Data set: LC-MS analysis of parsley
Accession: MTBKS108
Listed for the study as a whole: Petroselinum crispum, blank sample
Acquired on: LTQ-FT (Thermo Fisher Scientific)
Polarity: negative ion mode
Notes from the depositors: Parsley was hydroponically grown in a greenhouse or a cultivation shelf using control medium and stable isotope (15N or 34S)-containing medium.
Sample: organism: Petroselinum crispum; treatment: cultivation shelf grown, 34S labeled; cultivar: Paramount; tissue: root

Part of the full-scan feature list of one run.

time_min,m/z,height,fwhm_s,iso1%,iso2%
51.26,520.1312,2.8e4,16,33,-
51.26,459.1509,2.5e4,17,27,-
51.26,669.2381,1.6e4,36,-,-
51.29,583.1670,4.4e4,15,26,-
51.29,893.2890,1.4e4,19,42,-
51.29,639.2157,1.3e4,13,-,-
51.33,711.1778,2.2e4,15,26,-
51.33,855.2000,2.1e4,15,49,-
51.33,539.1772,1.5e4,17,-,-
51.36,951.2925,1.5e4,22,47,-
51.36,763.2457,1.5e4,16,51,-
51.40,772.2771,3.0e4,18,29,-
51.40,585.2189,1.3e4,18,-,-
51.40,227.0773,1.3e4,68,-,-
51.48,520.0723,4.2e4,24,24,-
51.48,657.2397,2.1e4,18,36,-
51.48,661.2711,1.8e4,18,26,-
51.48,575.2711,1.6e4,31,-,-
51.48,907.3080,1.4e4,22,55,-
51.48,845.2153,1.3e4,20,57,-
51.52,871.2852,1.6e4,20,43,-
51.55,871.3022,1.7e4,54,-,-
51.55,509.0772,1.7e4,27,23,-
51.59,579.1191,6.1e4,20,25,3
51.59,710.2876,3.8e4,27,36,9
51.59,713.2660,2.2e4,13,36,12
51.59,639.2079,1.7e4,20,41,-
51.59,629.2451,1.6e4,17,33,-
51.59,549.1616,1.4e4,16,-,-
51.63,933.3035,2.0e4,13,55,-
51.66,979.3098,4.3e4,13,54,22
51.66,743.2191,3.5e4,15,42,-
51.66,697.2129,1.4e4,15,44,-
51.73,560.1619,2.2e4,16,24,-
51.73,577.2140,1.4e4,20,37,-
51.73,727.2235,1.3e4,18,35,-
51.77,691.1511,4.2e4,16,39,-
51.77,469.2290,3.0e4,16,23,-
51.77,497.1664,1.7e4,13,-,-
51.81,689.2493,3.3e4,13,27,-
